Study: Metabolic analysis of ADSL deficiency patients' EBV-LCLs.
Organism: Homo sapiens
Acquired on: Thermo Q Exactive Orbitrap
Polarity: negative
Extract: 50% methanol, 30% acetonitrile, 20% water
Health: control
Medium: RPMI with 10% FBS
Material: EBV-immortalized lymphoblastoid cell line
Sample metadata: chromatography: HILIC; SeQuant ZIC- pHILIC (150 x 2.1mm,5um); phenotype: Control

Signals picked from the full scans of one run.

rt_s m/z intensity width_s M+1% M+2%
179 218.092 1.0e5 23 - -
179 93.019 8.8e4 80 - -
180 111.020 4.3e5 14 - -
181 140.978 1.2e5 64 - -
181 312.012 1.1e5 63 - -
181 218.068 5.9e4 15 - -
183 166.018 5.6e5 24 - -
183 144.030 7.5e4 23 - -
183 154.037 7.0e4 37 - -
183 216.088 6.2e4 27 - -
184 371.066 6.2e4 17 - -
185 243.081 1.5e5 24 - -
185 131.054 1.1e5 23 - -
186 73.030 4.9e5 10 - -
188 139.040 7.9e4 15 - -
188 116.960 6.6e4 52 - -
189 173.045 5.9e5 25 9 -
189 346.016 1.1e5 11 - -
189 195.906 1.1e5 53 - -
189 348.014 1.0e5 11 - -
189 219.208 6.6e4 15 - -
190 194.906 5.7e5 55 - -
190 266.090 2.7e5 11 - -
190 82.954 2.2e5 21 - -
190 196.029 1.8e5 23 - -
190 89.015 9.9e4 11 - -
190 106.981 8.3e4 19 - -
192 329.086 3.1e5 13 - -
192 173.957 2.0e5 53 - -
193 190.072 3.3e5 25 - -
193 125.900 3.1e5 19 - -
193 80.917 2.9e5 57 - -
193 215.129 6.7e4 27 - -
194 221.012 8.8e5 5 - -
194 85.030 4.4e5 33 - -
194 76.970 2.8e5 5 - -
194 272.922 6.6e4 15 - -
194 111.009 5.9e4 18 - -
195 228.932 5.4e5 60 - -
195 294.904 2.1e5 62 - -
195 290.030 7.1e4 29 - -
195 197.082 6.4e4 15 - -
197 163.040 8.6e4 28 - -
197 244.906 6.6e4 44 - -
197 199.072 5.9e4 11 - -
198 170.997 6.6e5 54 - -
198 89.016 4.6e5 5 - -
198 129.019 3.4e5 9 - -
198 89.029 2.0e5 5 - -
198 100.004 9.9e4 54 - -
198 84.951 8.2e4 20 - -
198 219.143 7.3e4 14 - -
199 186.046 4.2e5 19 - -
199 334.897 2.1e5 58 - -
199 272.884 9.4e4 47 - -
200 307.113 3.1e5 28 - -
200 400.869 1.2e5 58 - -
200 216.001 9.2e4 20 - -
200 72.993 8.3e4 34 - -
202 87.009 4.3e5 135 - -
202 178.072 3.2e5 10 - -
202 232.925 2.3e5 49 - -
202 174.955 1.5e5 52 - -
202 254.882 1.1e5 50 - -
202 252.884 1.0e5 49 - -
202 257.999 8.6e4 8 - -
203 116.035 1.9e5 23 - -
203 241.068 9.9e4 10 - -
203 259.996 7.6e4 9 - -
203 140.035 7.1e4 66 - -
204 89.027 4.4e5 23 - -
204 154.947 2.8e5 53 - -
204 94.030 1.1e5 163 - -
204 302.001 9.2e4 23 - -
204 268.925 7.7e4 39 - -
204 308.116 6.2e4 21 - -
205 105.936 7.8e5 38 - -
205 89.033 4.0e5 5 - -
205 89.015 3.0e5 9 - -
205 227.970 9.1e4 10 - -
205 225.972 8.9e4 9 - -
207 89.048 9.0e4 20 - -
207 140.969 8.4e4 12 - -
207 227.129 8.3e4 10 - -
208 103.999 4.1e5 43 - -
208 140.919 1.4e5 55 - -
208 209.042 1.3e5 12 - -
208 268.740 7.3e4 15 - -
208 134.973 6.3e4 44 - -
208 157.963 5.7e4 7 - -
209 129.092 7.5e5 91 - -
209 89.033 2.5e5 10 - -
209 266.741 6.3e4 19 - -
210 112.052 5.8e5 13 - -
210 90.971 2.0e5 232 - -
210 221.150 1.0e5 24 - -
210 156.943 7.3e4 20 - -
212 73.030 5.2e5 26 - -
212 89.002 9.0e4 14 - -
213 89.029 2.0e5 10 - -
213 89.034 1.7e5 9 - -
214 125.900 3.1e5 19 - -
214 101.981 9.0e4 18 - -
215 102.056 6.4e5 8 - -
215 235.954 4.1e5 27 - -
215 71.014 1.1e5 131 - -
215 297.244 6.6e4 22 - -
217 89.028 3.1e5 18 - -
217 89.029 1.5e5 8 - -
217 207.945 6.9e4 8 - -
218 129.039 5.7e5 21 - -
218 313.931 1.5e5 19 - -
218 249.049 1.3e5 10 - -
218 219.187 1.2e5 24 - -
219 119.035 1.9e5 35 - -
219 120.067 1.4e5 19 - -
219 219.165 1.2e5 35 - -
220 148.062 7.4e5 15 6 -
220 211.057 2.0e5 16 - -
220 147.045 7.8e4 13 - -
220 283.079 7.8e4 23 - -
220 300.121 6.6e4 10 - -
222 125.900 2.5e5 5 - -
222 444.199 1.4e5 32 - -
223 243.062 5.5e5 11 - -
223 322.989 1.0e5 13 - -
224 259.073 5.6e5 29 12 -
224 299.066 1.4e5 23 - -
224 365.038 1.2e5 20 - -
224 481.162 1.1e5 11 - -
224 324.987 8.8e4 10 - -
225 129.019 3.3e5 29 - -
225 135.066 9.1e4 10 - -
225 343.056 7.9e4 23 - -
225 303.064 5.8e4 25 - -
227 126.905 5.0e5 8 - -
227 277.104 5.9e4 6 - -
228 84.009 7.5e5 24 - -
228 372.105 3.6e5 14 16 -
228 125.900 3.0e5 6 - -
228 217.836 1.8e5 25 - -
228 299.092 1.7e5 28 - -
228 190.016 8.8e4 27 - -
229 114.936 2.3e5 23 - -
229 497.173 9.4e4 6 - -
229 270.751 8.8e4 13 - -
230 239.087 3.9e5 29 - -
230 215.838 3.2e5 25 - -
230 322.069 2.3e5 22 - -
230 237.079 7.1e4 28 - -
230 166.041 6.7e4 38 - -
230 226.801 6.1e4 9 - -
230 268.753 6.1e4 23 - -
232 129.032 2.7e5 9 - -
232 191.031 8.8e4 14 - -
232 127.995 7.9e4 9 - -
232 128.010 7.4e4 20 - -
233 128.050 4.3e5 11 - -
233 85.030 4.3e5 20 - -
233 125.900 2.5e5 9 - -
233 219.208 7.8e4 23 - -
234 128.020 3.1e5 19 - -
236 128.040 7.0e5 30 - -
236 128.048 2.5e5 11 - -
236 128.075 1.2e5 15 - -
238 115.004 5.1e5 39 - -
238 135.031 5.0e5 13 - -
238 227.961 2.3e5 28 - -
238 539.141 7.3e4 11 - -
238 252.169 5.8e4 55 - -
239 85.030 5.2e5 35 - -
239 129.032 4.3e5 8 - -
239 97.041 8.1e4 20 - -
239 219.088 7.8e4 18 - -
239 169.123 7.5e4 9 - -
239 152.002 7.2e4 13 - -
239 225.077 6.1e4 10 - -
239 239.096 6.0e4 16 - -
241 123.902 9.1e5 11 - -
241 115.040 5.0e5 97 - -
241 257.078 4.9e5 23 16 -
241 125.900 3.0e5 11 - -
241 238.090 7.7e4 25 - -
241 79.956 6.1e4 18 - -
242 126.905 5.7e5 11 - -
242 411.057 1.5e5 11 - -
242 224.804 9.8e4 6 - -
242 410.099 8.9e4 22 - -
243 73.030 5.5e5 49 - -
243 129.056 5.0e5 15 - -
243 101.024 3.5e5 329 - -
243 388.117 2.9e5 24 18 -
243 218.086 1.8e5 30 - -
243 219.186 1.3e5 21 - -
243 280.064 1.1e5 16 - -
243 130.095 9.1e4 10 - -
243 139.040 7.2e4 10 - -
244 129.032 3.7e5 15 - -
244 128.046 1.7e5 8 - -
244 224.023 9.9e4 14 - -
